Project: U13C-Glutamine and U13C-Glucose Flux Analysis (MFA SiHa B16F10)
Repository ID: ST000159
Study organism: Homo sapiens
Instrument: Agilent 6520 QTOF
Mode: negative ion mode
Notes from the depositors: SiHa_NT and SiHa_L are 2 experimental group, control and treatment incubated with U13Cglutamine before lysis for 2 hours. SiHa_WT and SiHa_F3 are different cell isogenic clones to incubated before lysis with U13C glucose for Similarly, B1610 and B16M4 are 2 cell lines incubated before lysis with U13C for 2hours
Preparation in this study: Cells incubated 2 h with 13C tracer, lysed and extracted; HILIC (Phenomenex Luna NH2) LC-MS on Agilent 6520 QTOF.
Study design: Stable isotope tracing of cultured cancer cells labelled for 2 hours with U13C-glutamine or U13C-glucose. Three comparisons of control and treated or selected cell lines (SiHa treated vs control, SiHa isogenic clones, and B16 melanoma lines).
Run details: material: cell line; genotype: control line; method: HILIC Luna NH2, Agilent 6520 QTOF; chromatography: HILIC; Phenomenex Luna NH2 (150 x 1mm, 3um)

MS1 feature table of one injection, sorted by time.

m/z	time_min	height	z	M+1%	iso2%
192.904	0.17	1.4e3	-	-	-
297.028	0.26	1.2e3	-	-	-
465.166	0.27	1.5e3	-	-	-
260.919	0.37	1.2e3	-	-	-
367.243	0.39	1.6e3	1	32	-
291.102	0.41	1.2e3	-	-	-
285.049	0.46	2.6e3	-	-	-
294.890	0.51	1.3e3	-	-	-
312.908	0.54	1.3e3	-	-	-
194.936	0.56	3.5e3	-	-	-
157.123	0.57	1.5e3	-	-	-
406.163	0.57	1.4e3	-	-	-
272.882	0.62	1.7e3	-	-	-
192.070	0.74	1.2e3	-	-	-
274.879	0.77	1.2e3	-	-	-
286.102	0.82	1.3e3	-	-	-
257.924	0.85	1.7e3	-	-	-
291.098	0.85	1.4e3	-	-	-
465.158	0.87	1.4e3	-	-	-
233.049	0.90	1.7e3	-	-	-
286.912	0.95	1.6e3	-	-	-
261.057	0.99	1.5e3	-	-	-
209.068	0.99	1.3e3	-	-	-
285.047	1.04	2.7e3	-	-	-
465.158	1.05	1.4e3	-	-	-
318.148	1.05	1.1e3	-	-	-
209.070	1.10	1.3e3	-	-	-
443.130	1.12	1.6e3	-	-	-
227.201	1.14	1.6e3	-	-	-
440.872	1.17	2.0e3	-	-	-
157.123	1.19	1.6e3	-	-	-
330.991	1.19	1.2e3	-	-	-
210.925	1.20	2.3e3	-	-	-
254.906	1.20	1.3e3	-	-	-
249.033	1.24	2.4e3	-	-	-
274.052	1.27	1.4e3	-	-	-
406.159	1.32	1.6e3	-	-	-
465.159	1.34	1.8e3	-	-	-
261.057	1.35	1.4e3	-	-	-
263.009	1.37	3.3e3	-	-	-
367.240	1.39	1.4e3	-	-	-
332.271	1.44	1.2e3	-	-	-
270.883	1.49	1.6e3	-	-	-
259.923	1.50	1.3e3	-	-	-
312.905	1.55	1.8e3	1	32	-
265.149	1.57	1.7e3	-	-	-
210.923	1.65	2.0e3	-	-	-
120.037	1.65	1.3e3	-	-	-
465.158	1.70	1.5e3	-	-	-
297.028	1.72	1.3e3	-	-	-
294.891	1.74	1.4e3	-	-	-
330.914	1.74	1.2e3	-	-	-
441.132	1.77	3.3e3	1	32	-
367.243	1.77	1.5e3	-	-	-
261.056	1.80	1.5e3	-	-	-
233.924	1.82	1.5e3	-	-	-
249.037	1.84	3.5e3	-	-	-
270.882	1.84	1.5e3	-	-	-
306.071	1.84	1.4e3	-	-	-
334.147	1.87	1.7e3	-	-	-
192.070	1.89	2.2e3	-	-	-
202.055	1.89	1.8e3	-	-	-
489.284	1.89	1.3e3	-	-	-
141.017	1.90	2.2e3	-	-	-
312.988	1.90	1.9e3	-	-	-
334.143	1.90	1.8e3	-	-	-
327.024	1.90	1.8e3	-	-	-
339.038	1.90	1.7e3	-	-	-
254.907	1.90	1.4e3	-	-	-
475.300	1.90	1.4e3	-	-	-
220.065	1.90	1.3e3	-	-	-
233.925	1.92	2.9e3	-	-	-
288.069	1.92	1.7e3	-	-	-
347.092	1.92	1.3e3	-	-	-
157.126	1.92	1.2e3	-	-	-
329.095	1.92	1.1e3	-	-	-
210.926	1.94	2.8e3	-	-	-
233.050	1.94	2.6e3	-	-	-
288.910	1.94	2.4e3	-	-	-
176.983	1.94	2.4e3	-	-	-
353.144	1.94	1.4e3	-	-	-
330.996	1.94	1.4e3	-	-	-
290.066	1.94	1.3e3	-	-	-
132.937	1.94	1.3e3	-	-	-
332.098	1.94	1.2e3	-	-	-
274.054	1.95	2.6e3	-	-	-
234.924	1.95	2.5e3	-	-	-
304.065	1.95	2.0e3	-	-	-
289.062	1.95	1.9e3	-	-	-
448.261	1.95	1.3e3	-	-	-
389.123	1.95	1.3e3	-	-	-
352.861	1.95	1.2e3	-	-	-
194.939	1.97	3.2e3	-	-	-
263.008	1.97	2.5e3	-	-	-
254.960	1.97	1.8e3	-	-	-
291.103	1.97	1.8e3	-	-	-
361.189	1.97	1.7e3	-	-	-
274.882	1.97	1.4e3	-	-	-
396.867	1.97	1.3e3	-	-	-
277.124	1.97	1.2e3	-	-	-
475.292	1.99	1.3e3	-	-	-
370.871	1.99	1.2e3	-	-	-
253.022	2.00	3.1e3	-	-	-
318.149	2.00	2.0e3	-	-	-
293.893	2.00	1.6e3	-	-	-
339.034	2.00	1.4e3	-	-	-
138.938	2.00	1.3e3	-	-	-
174.059	2.02	2.6e3	-	-	-
196.995	2.02	1.3e3	-	-	-
489.292	2.02	1.3e3	-	-	-
432.264	2.04	1.9e3	-	-	-
261.127	2.04	1.5e3	-	-	-
176.930	2.04	1.4e3	-	-	-
137.937	2.04	1.4e3	-	-	-
461.284	2.04	1.2e3	-	-	-
291.100	2.05	1.3e3	-	-	-
352.858	2.05	1.3e3	-	-	-
214.916	2.07	1.4e3	-	-	-
463.269	2.07	1.1e3	-	-	-
263.100	2.14	3.5e3	-	-	-
210.922	2.14	2.3e3	-	-	-
246.939	2.14	1.4e3	-	-	-
695.315	2.15	1.4e3	1	54	-
150.939	2.17	1.3e3	-	-	-
263.098	2.19	3.2e3	-	-	-
168.963	2.19	3.0e3	-	-	-
361.184	2.19	1.4e3	-	-	-
607.381	2.19	1.3e3	-	-	-
165.078	2.22	1.2e3	-	-	-
219.175	2.25	2.3e3	-	-	-
416.267	2.25	1.8e3	-	-	-
248.970	2.25	1.6e3	-	-	-
475.299	2.25	1.6e3	-	-	-
220.056	2.25	1.6e3	-	-	-
324.086	2.25	1.5e3	-	-	-
361.008	2.29	1.5e3	-	-	-
368.117	2.30	1.2e3	-	-	-
369.120	2.32	2.3e3	-	-	-
156.078	2.34	1.2e3	-	-	-
150.935	2.35	1.7e3	-	-	-
259.059	2.35	1.4e3	-	-	-
377.162	2.35	1.2e3	-	-	-
220.052	2.37	2.4e3	-	-	-
152.930	2.37	1.3e3	-	-	-
421.145	2.37	1.2e3	-	-	-
366.108	2.37	1.1e3	-	-	-
165.074	2.39	2.3e3	-	-	-
336.325	2.39	2.1e3	-	-	-
336.328	2.40	1.6e3	1	32	-
447.191	2.40	1.5e3	-	-	-
600.234	2.42	2.8e3	1	52	-
405.301	2.42	2.7e3	1	30	-
443.133	2.42	1.2e3	-	-	-
389.306	2.44	2.8e3	1	29	-
253.217	2.44	2.4e3	-	-	-
793.307	2.44	2.2e3	1	60	40
345.281	2.44	1.4e3	-	-	-
628.515	2.45	2.4e3	1	46	40
123.011	2.45	1.7e3	-	-	-
653.529	2.45	1.5e3	-	-	-
651.518	2.45	1.4e3	1	49	-
679.545	2.47	2.1e3	1	50	-
982.999	2.47	2.0e3	-	-	-
654.532	2.47	1.9e3	-	-	-
227.201	2.47	1.7e3	-	-	-
625.504	2.47	1.7e3	1	61	-
477.354	2.47	1.6e3	-	-	-
656.551	2.47	1.5e3	1	49	-
678.545	2.47	1.4e3	-	-	-
120.038	2.47	1.4e3	-	-	-
655.544	2.47	1.3e3	-	-	-
143.107	2.47	1.1e3	-	-	-
259.112	2.49	3.0e3	-	-	-
552.343	2.49	2.3e3	1	58	-
617.479	2.49	2.0e3	1	52	-
533.390	2.49	1.8e3	-	-	-
359.123	2.49	1.8e3	-	-	-
611.358	2.49	1.4e3	1	61	-
179.088	2.49	1.1e3	-	-	-
715.597	2.50	1.4e3	-	-	-
329.287	2.50	1.4e3	-	-	-
121.040	2.50	1.3e3	-	-	-
166.049	2.50	1.2e3	-	-	-
465.163	2.52	3.6e3	1	29	-
199.092	2.52	3.6e3	-	-	-
281.106	2.52	3.1e3	-	-	-
677.547	2.52	3.0e3	-	-	-
281.248	2.52	2.8e3	-	-	-
149.006	2.52	2.5e3	-	-	-
479.175	2.52	2.1e3	-	-	-
224.028	2.52	1.9e3	-	-	-
179.054	2.52	1.8e3	-	-	-
310.901	2.52	1.7e3	-	-	-
293.891	2.52	1.5e3	-	-	-
91.024	2.52	1.4e3	-	-	-
275.105	2.52	1.2e3	-	-	-
263.002	2.52	1.2e3	-	-	-
635.210	2.52	1.1e3	1	52	75
212.079	2.54	2.1e3	-	-	-
297.047	2.54	2.0e3	-	-	-
352.856	2.54	1.9e3	-	-	-
370.867	2.54	1.4e3	-	-	-
182.076	2.54	1.3e3	-	-	-
367.240	2.54	1.3e3	-	-	-
940.001	2.54	1.2e3	-	-	-
257.076	2.54	1.2e3	-	-	-
144.045	2.54	1.1e3	-	-	-
235.180	2.55	2.9e3	-	-	-
165.075	2.55	2.5e3	-	-	-
262.121	2.55	1.4e3	-	-	-
278.175	2.55	1.4e3	-	-	-
466.180	2.55	1.3e3	-	-	-
125.035	2.60	2.3e3	-	-	-
492.345	2.60	1.9e3	1	49	-
580.361	2.62	3.5e3	1	44	-
583.373	2.62	2.5e3	-	-	-
538.351	2.62	1.6e3	1	48	71
290.058	2.62	1.5e3	-	-	-
557.352	2.64	2.7e3	-	-	-
492.341	2.64	2.2e3	1	41	-
293.054	2.64	2.0e3	-	-	-
325.032	2.64	1.4e3	-	-	-
569.361	2.64	1.3e3	1	45	31
584.365	2.64	1.2e3	-	-	-
582.372	2.65	2.9e3	-	-	-
494.355	2.65	1.8e3	1	34	-
483.120	2.65	1.5e3	-	-	-
564.357	2.65	1.4e3	-	-	-
393.289	2.65	1.3e3	-	-	-
568.362	2.65	1.2e3	-	-	-
566.378	2.67	2.3e3	-	-	-
944.941	2.67	1.3e3	-	-	-
120.042	2.67	1.2e3	-	-	-
994.939	2.69	1.6e3	-	-	-
736.137	2.69	1.6e3	1	62	-
404.149	2.69	1.4e3	-	-	-
227.086	2.72	2.3e3	-	-	-
451.146	2.72	1.4e3	-	-	-
227.083	2.74	1.9e3	-	-	-
477.100	2.74	1.8e3	-	-	-
325.027	2.74	1.6e3	-	-	-
282.036	2.75	1.9e3	-	-	-
290.058	2.75	1.6e3	-	-	-
336.898	2.75	1.4e3	-	-	-
291.069	2.75	1.3e3	-	-	-
281.053	2.77	1.4e3	-	-	-
111.020	2.79	1.7e3	-	-	-
666.058	2.80	2.0e3	1	55	30
258.921	2.80	1.3e3	-	-	-
439.147	2.82	1.6e3	-	-	-
281.056	2.82	1.4e3	-	-	-
245.078	2.84	3.6e3	-	-	-
112.051	2.84	2.3e3	-	-	-
477.099	2.85	1.9e3	-	-	-
285.042	2.87	2.5e3	-	-	-
366.028	2.87	2.0e3	-	-	-
281.103	2.89	1.8e3	-	-	-
347.133	2.89	1.3e3	-	-	-
489.277	2.90	2.8e3	-	-	-
255.089	2.92	1.9e3	-	-	-
588.438	2.92	1.5e3	1	36	-
872.534	2.94	2.2e3	-	-	-
248.973	2.95	3.6e3	-	-	-
292.890	2.95	2.1e3	-	-	-
349.238	2.95	1.2e3	-	-	-
361.007	2.97	2.6e3	-	-	-
614.454	2.97	2.3e3	1	49	-
685.527	2.97	1.9e3	-	-	-
841.507	2.97	1.8e3	1	79	-
844.518	2.99	1.3e3	-	-	-
377.271	2.99	1.3e3	-	-	-
335.225	2.99	1.1e3	-	-	-
348.133	3.00	2.7e3	-	-	-
841.511	3.00	2.2e3	-	-	-
263.098	3.00	2.1e3	-	-	-
791.489	3.00	1.2e3	-	-	-
281.106	3.02	2.6e3	-	-	-
321.209	3.02	1.5e3	-	-	-
736.539	3.02	1.5e3	-	-	-
370.127	3.02	1.4e3	-	-	-
307.194	3.02	1.3e3	-	-	-
371.138	3.04	3.3e3	-	-	-
817.502	3.04	2.0e3	-	-	-
873.536	3.04	1.9e3	1	52	-
561.179	3.04	1.8e3	-	-	-
282.033	3.04	1.8e3	-	-	-
791.499	3.04	1.2e3	-	-	-
146.028	3.05	2.4e3	-	-	-
483.121	3.05	2.4e3	-	-	-
843.516	3.05	1.9e3	-	-	-
746.551	3.05	1.7e3	-	-	-
846.531	3.05	1.2e3	-	-	-
774.572	3.07	2.4e3	-	-	-
343.118	3.07	1.5e3	-	-	-
342.115	3.07	1.4e3	-	-	-
339.111	3.07	1.2e3	-	-	-
482.125	3.07	1.2e3	-	-	-
463.289	3.09	1.8e3	-	-	-
337.204	3.09	1.4e3	-	-	-
156.077	3.10	2.0e3	-	-	-
309.100	3.10	1.3e3	-	-	-
793.504	3.12	1.8e3	1	76	-
662.839	3.12	1.7e3	-	-	-
569.210	3.12	1.7e3	-	-	-
527.295	3.12	1.5e3	-	-	-
263.096	3.14	2.2e3	-	-	-
526.294	3.14	2.0e3	-	-	-
250.144	3.14	1.8e3	-	-	-
845.528	3.14	1.7e3	-	-	-
359.141	3.14	1.5e3	-	-	-
839.542	3.14	1.3e3	-	-	-
848.544	3.14	1.2e3	1	65	-
825.540	3.15	3.0e3	1	59	-
290.055	3.15	1.5e3	-	-	-
796.522	3.15	1.4e3	-	-	-
817.508	3.15	1.3e3	-	-	-
265.092	3.15	1.3e3	-	-	-
568.209	3.15	1.3e3	-	-	-
493.342	3.17	2.6e3	-	-	-
660.843	3.17	2.6e3	1	35	-
524.278	3.17	2.3e3	-	-	-
309.173	3.17	1.8e3	-	-	-
275.107	3.17	1.4e3	-	-	-
502.291	3.17	1.3e3	-	-	-
462.300	3.19	2.3e3	-	-	-
344.130	3.19	1.8e3	-	-	-
795.518	3.19	1.6e3	-	-	-
463.295	3.19	1.5e3	-	-	-
291.056	3.19	1.5e3	-	-	-
452.279	3.19	1.4e3	-	-	-
495.333	3.19	1.3e3	-	-	-
404.141	3.20	2.1e3	-	-	-
501.278	3.20	2.1e3	-	-	-
177.042	3.20	1.4e3	-	-	-
566.200	3.22	2.6e3	-	-	-
572.216	3.22	2.6e3	-	-	-
286.102	3.22	1.7e3	-	-	-
278.114	3.22	1.3e3	-	-	-
836.546	3.22	1.2e3	-	-	-
314.124	3.22	1.2e3	-	-	-
481.306	3.24	2.5e3	-	-	-
370.130	3.24	1.7e3	-	-	-
561.193	3.24	1.7e3	-	-	-
279.162	3.24	1.3e3	-	-	-
120.042	3.24	1.3e3	-	-	-
209.020	3.24	1.1e3	-	-	-
824.540	3.25	2.1e3	-	-	-
839.556	3.25	1.2e3	-	-	-
1041.041	3.25	1.2e3	-	-	-
503.284	3.25	1.1e3	-	-	-
469.115	3.27	1.7e3	-	-	-
797.531	3.27	1.5e3	1	67	-
498.264	3.27	1.4e3	1	38	-
553.189	3.29	2.7e3	-	-	-
452.276	3.29	1.4e3	1	45	-
566.214	3.30	2.1e3	-	-	-
284.037	3.30	1.2e3	-	-	-
524.289	3.30	1.2e3	-	-	-
364.976	3.32	3.4e3	-	-	-
350.146	3.32	2.0e3	-	-	-
365.137	3.32	1.4e3	-	-	-
292.891	3.35	1.6e3	-	-	-
183.013	3.35	1.5e3	-	-	-
767.588	3.39	2.1e3	-	-	-
306.010	3.39	1.2e3	-	-	-
227.031	3.40	2.8e3	-	-	-
323.020	3.40	2.0e3	-	-	-
120.987	3.42	3.1e3	-	-	-
285.043	3.42	1.8e3	-	-	-
739.535	3.42	1.7e3	-	-	-
766.579	3.42	1.5e3	-	-	-
563.224	3.44	1.9e3	-	-	-
652.468	3.44	1.2e3	-	-	-
749.560	3.45	3.6e3	-	-	-
617.474	3.45	2.8e3	1	38	-
778.585	3.45	2.2e3	-	-	-
317.119	3.45	1.7e3	-	-	-
268.989	3.45	1.4e3	-	-	-
263.005	3.45	1.3e3	-	-	-
688.546	3.47	2.6e3	-	-	-
282.035	3.47	1.7e3	-	-	-
638.450	3.47	1.3e3	1	62	-
121.029	3.47	1.1e3	-	-	-
290.053	3.49	1.7e3	-	-	-
370.135	3.49	1.7e3	-	-	-
382.987	3.49	1.5e3	-	-	-
275.107	3.49	1.5e3	-	-	-
799.541	3.49	1.1e3	1	81	-
651.461	3.50	1.4e3	-	-	-
771.522	3.52	2.5e3	1	74	-
766.568	3.52	1.8e3	-	-	-
737.529	3.54	3.4e3	-	-	-
769.578	3.54	1.5e3	-	-	-
419.151	3.54	1.5e3	-	-	-
222.052	3.54	1.3e3	-	-	-
331.263	3.54	1.2e3	-	-	-
207.135	3.55	2.8e3	-	-	-
727.510	3.55	1.6e3	-	-	-
530.325	3.55	1.5e3	1	51	-
654.455	3.55	1.1e3	-	-	-
